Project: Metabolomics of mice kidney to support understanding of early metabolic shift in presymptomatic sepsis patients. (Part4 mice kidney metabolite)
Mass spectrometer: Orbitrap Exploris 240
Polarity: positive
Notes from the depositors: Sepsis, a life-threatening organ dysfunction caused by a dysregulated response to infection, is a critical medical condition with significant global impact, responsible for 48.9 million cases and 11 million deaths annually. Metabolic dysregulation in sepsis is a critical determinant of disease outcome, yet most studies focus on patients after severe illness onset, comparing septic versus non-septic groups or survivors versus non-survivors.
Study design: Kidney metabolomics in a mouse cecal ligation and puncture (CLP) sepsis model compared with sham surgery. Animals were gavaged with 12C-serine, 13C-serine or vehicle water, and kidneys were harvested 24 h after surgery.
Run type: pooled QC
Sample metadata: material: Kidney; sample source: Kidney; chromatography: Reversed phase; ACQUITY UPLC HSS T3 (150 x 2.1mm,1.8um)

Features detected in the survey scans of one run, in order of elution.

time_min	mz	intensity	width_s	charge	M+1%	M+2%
7.48	748.621	1.4e6	3	-	-	-
7.48	457.339	1.1e6	3	-	-	-
7.49	782.220	1.6e6	3	-	-	-
7.49	775.032	1.4e6	3	-	-	-
7.49	550.742	1.1e6	3	-	-	-
7.49	203.086	6.2e5	13	-	-	-
7.49	167.107	4.4e5	7	-	-	-
7.51	562.908	2.0e6	3	-	-	-
7.52	949.002	8.4e5	3	-	-	-
7.53	848.065	4.8e5	6	-	-	-
7.55	783.840	5.5e5	3	-	-	-
7.56	212.165	1.4e6	3	-	-	-
7.57	158.027	1.3e6	3	-	-	-
7.57	236.072	1.1e6	3	-	-	-
7.58	268.189	9.1e5	3	-	-	-
7.59	214.180	1.9e6	3	-	-	-
7.59	823.255	6.7e5	3	-	-	-
7.61	798.957	2.0e6	3	-	-	-
7.61	798.866	2.0e6	3	-	-	-
7.61	878.853	1.6e6	3	-	-	-
7.61	878.751	1.4e6	3	-	-	-
7.61	799.140	1.4e6	3	-	-	-
7.61	878.952	1.3e6	3	-	-	-
7.61	207.138	8.3e5	3	-	-	-
7.62	878.651	1.6e6	3	-	-	-
7.62	878.552	1.3e6	3	2	65	-
7.62	203.128	1.2e6	3	-	-	-
7.62	798.775	1.2e6	3	-	-	-
7.62	799.228	1.0e6	4	-	-	-
7.62	798.685	9.3e5	4	-	-	-
7.62	225.110	6.1e5	5	-	-	-
7.62	185.117	3.6e5	8	-	-	-
7.63	181.122	9.0e5	3	-	-	-
7.63	439.278	5.6e5	3	-	-	-
7.63	88.968	2.5e5	5	-	-	-
7.64	483.304	7.8e5	3	-	-	-
7.64	167.107	2.4e5	7	-	-	-
7.65	381.254	1.1e6	3	-	-	-
7.65	798.596	4.5e5	6	-	-	-
7.66	205.143	1.4e6	3	-	-	-
7.66	687.041	1.1e6	3	-	-	-
7.66	824.450	1.0e6	3	-	-	-
7.66	824.650	8.1e5	3	-	-	-
7.66	824.247	7.4e5	3	-	-	-
7.66	586.183	5.9e5	3	-	-	-
7.67	257.222	1.5e6	2	-	-	-
7.67	337.116	8.3e5	3	-	-	-
7.67	315.134	6.0e5	3	-	-	-
7.67	830.836	6.0e5	3	-	-	-
7.67	144.138	5.9e5	3	-	-	-
7.67	241.141	5.7e5	3	-	-	-
7.67	186.149	5.6e5	4	-	-	-
7.67	201.148	2.9e5	7	-	-	-
7.68	384.296	8.2e5	5	-	-	-
7.68	367.269	6.2e5	3	-	-	-
7.69	163.075	8.8e5	4	-	-	-
7.69	331.248	3.2e5	9	-	-	-
7.72	259.238	1.4e6	3	-	-	-
7.72	281.173	2.8e5	3	-	-	-
7.73	217.122	1.3e6	3	-	-	-
7.73	251.128	4.3e5	3	-	-	-
7.74	339.054	1.2e6	4	-	-	-
7.74	495.224	1.1e6	3	-	-	-
7.74	892.058	3.6e5	6	-	-	-
7.74	205.988	2.8e5	5	-	-	-
7.75	113.060	7.5e5	5	-	-	-
7.75	304.176	6.9e5	3	-	-	-
7.75	199.180	4.5e5	4	-	-	-
7.75	314.850	3.0e5	68	-	-	-
7.76	202.078	2.0e6	34	-	-	-
7.76	266.152	1.9e6	3	-	-	-
7.76	810.416	1.9e6	3	-	-	-
7.76	891.558	1.9e6	3	-	-	-
7.76	810.508	1.8e6	3	-	-	-
7.76	810.690	1.7e6	5	-	-	-
7.76	298.178	1.6e6	3	-	-	-
7.76	891.658	1.5e6	5	-	-	-
7.76	810.781	1.4e6	3	-	-	-
7.76	243.195	1.3e6	3	-	-	-
7.76	177.055	1.1e6	3	-	-	-
7.76	810.872	1.1e6	5	-	-	-
7.76	891.760	9.8e5	3	-	-	-
7.76	891.359	9.0e5	3	2	131	-
7.76	242.211	9.0e5	3	-	-	-
7.76	249.148	6.7e5	7	-	-	-
7.76	227.212	6.5e5	3	-	-	-
7.76	95.085	6.1e5	6	-	-	-
7.76	743.048	5.8e5	3	-	-	-
7.76	235.133	5.1e5	7	-	-	-
7.76	246.222	3.8e5	4	-	-	-
7.77	810.966	9.8e5	3	-	-	-
7.77	891.959	9.7e5	3	-	-	-
7.77	90.977	4.0e5	74	-	-	-
7.78	109.101	1.4e6	4	-	-	-
7.78	241.178	7.9e5	3	-	-	-
7.78	893.654	4.4e5	4	-	-	-
7.78	617.357	4.3e5	3	-	-	-
7.78	255.158	4.3e5	7	-	-	-
7.78	127.112	3.3e5	3	-	-	-
7.80	195.138	3.3e5	25	-	-	-
